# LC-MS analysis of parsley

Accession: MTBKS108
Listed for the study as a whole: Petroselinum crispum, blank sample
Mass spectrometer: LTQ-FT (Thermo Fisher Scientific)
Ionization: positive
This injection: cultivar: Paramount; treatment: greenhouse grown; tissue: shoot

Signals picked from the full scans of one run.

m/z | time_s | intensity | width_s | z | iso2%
358.081 | 821 | 1.0e5 | 12 | - | -
270.118 | 821 | 9.2e4 | 33 | - | -
487.068 | 824 | 1.5e5 | 15 | - | -
224.076 | 824 | 5.1e4 | 21 | - | -
249.206 | 824 | 2.7e4 | 18 | - | -
189.039 | 827 | 7.1e4 | 21 | - | -
248.076 | 830 | 5.9e4 | 25 | - | -
286.112 | 830 | 4.8e4 | 12 | - | -
492.192 | 830 | 3.4e4 | 28 | - | -
885.243 | 833 | 1.1e5 | 15 | - | -
523.204 | 833 | 1.1e5 | 9 | - | -
330.137 | 833 | 6.7e4 | 12 | - | -
372.150 | 833 | 6.5e4 | 15 | - | -
355.124 | 833 | 5.8e4 | 9 | - | -
373.133 | 833 | 3.9e4 | 15 | - | -
351.068 | 833 | 3.9e4 | 35 | - | -
137.081 | 836 | 1.2e5 | 17 | - | -
178.107 | 836 | 6.5e4 | 15 | - | -
242.123 | 839 | 1.2e5 | 17 | - | -
381.039 | 839 | 5.3e4 | 20 | - | -
338.144 | 842 | 1.9e5 | 8 | - | -
310.149 | 842 | 1.9e5 | 8 | - | -
340.124 | 842 | 1.8e5 | 13 | - | -
398.203 | 842 | 1.6e5 | 8 | - | -
339.091 | 842 | 1.6e5 | 16 | - | -
314.144 | 842 | 1.4e5 | 10 | - | -
252.108 | 842 | 1.3e5 | 17 | - | -
177.039 | 842 | 1.2e5 | 12 | - | -
356.119 | 842 | 1.2e5 | 21 | - | -
307.083 | 842 | 1.0e5 | 15 | - | -
368.154 | 842 | 7.9e4 | 21 | - | -
460.203 | 845 | 1.9e5 | 17 | - | -
356.155 | 845 | 1.9e5 | 12 | - | -
650.206 | 845 | 1.6e5 | 17 | - | -
638.210 | 845 | 1.0e5 | 13 | - | -
377.048 | 845 | 8.5e4 | 11 | - | -
305.026 | 845 | 7.5e4 | 11 | - | -
284.097 | 847 | 1.0e5 | 18 | - | -
335.073 | 847 | 7.3e4 | 14 | - | -
254.123 | 847 | 5.4e4 | 15 | - | -
226.092 | 849 | 6.5e4 | 13 | - | -
229.154 | 851 | 7.5e4 | 35 | - | -
247.021 | 851 | 5.9e4 | 13 | - | -
190.071 | 854 | 4.0e4 | 11 | - | -
271.059 | 854 | 3.4e4 | 19 | - | -
344.090 | 856 | 6.7e4 | 37 | - | -
274.092 | 856 | 4.4e4 | 19 | - | -
664.225 | 856 | 2.9e4 | 60 | - | -
256.103 | 856 | 1.5e4 | 19 | - | -
322.112 | 860 | 2.0e5 | 25 | 1 | -
451.045 | 860 | 2.6e4 | 14 | - | -
334.111 | 863 | 2.7e4 | 18 | - | -
323.181 | 863 | 2.7e4 | 23 | - | -
223.045 | 865 | 2.7e4 | 20 | - | -
335.181 | 865 | 2.6e4 | 23 | - | -
184.089 | 865 | 2.1e4 | 53 | - | -
447.016 | 868 | 1.6e5 | 23 | 1 | -
205.034 | 868 | 4.4e4 | 17 | - | -
250.092 | 868 | 4.3e4 | 14 | - | -
352.087 | 871 | 4.0e4 | 20 | - | -
351.103 | 871 | 3.6e4 | 20 | - | -
338.072 | 871 | 2.0e4 | 18 | - | -
187.023 | 871 | 1.6e4 | 18 | - | -
354.085 | 877 | 7.8e4 | 21 | 1 | -
206.102 | 877 | 5.0e4 | 41 | - | -
601.068 | 877 | 2.1e4 | 14 | - | -
251.160 | 877 | 2.0e4 | 21 | - | -
476.164 | 877 | 1.5e4 | 12 | - | -
352.171 | 879 | 4.3e4 | 45 | - | -
147.076 | 879 | 2.3e4 | 35 | - | -
666.244 | 883 | 3.3e4 | 53 | - | -
241.154 | 889 | 6.8e4 | 42 | - | -
355.153 | 889 | 6.3e4 | 24 | - | -
451.048 | 889 | 2.2e4 | 31 | - | -
687.173 | 889 | 2.1e4 | 45 | - | -
227.139 | 889 | 1.5e4 | 37 | - | -
492.173 | 892 | 1.0e5 | 25 | - | -
150.058 | 892 | 8.1e4 | 21 | - | -
382.082 | 892 | 6.3e4 | 81 | - | -
374.111 | 892 | 4.6e4 | 28 | - | -
490.174 | 892 | 3.2e4 | 74 | - | -
284.133 | 892 | 2.6e4 | 41 | - | -
402.158 | 892 | 1.9e4 | 45 | - | -
244.059 | 892 | 1.3e4 | 37 | - | -
343.123 | 894 | 2.2e4 | 58 | - | -
723.193 | 900 | 6.9e4 | 51 | 1 | -
383.076 | 900 | 3.6e4 | 53 | - | -
221.042 | 900 | 2.9e4 | 34 | - | -
489.192 | 900 | 2.7e4 | 45 | - | -
476.162 | 900 | 2.2e4 | 21 | - | -
365.104 | 900 | 2.1e4 | 56 | - | -
249.036 | 900 | 1.7e4 | 38 | - | -
702.264 | 904 | 9.3e4 | 91 | 1 | -
704.220 | 904 | 3.1e4 | 75 | - | -
543.131 | 904 | 2.2e4 | 47 | - | -
522.202 | 908 | 4.6e4 | 96 | - | -
228.108 | 908 | 2.3e4 | 63 | - | -
286.091 | 911 | 2.4e4 | 116 | - | -
210.097 | 911 | 1.5e4 | 82 | - | -
771.144 | 914 | 3.3e4 | 45 | - | -
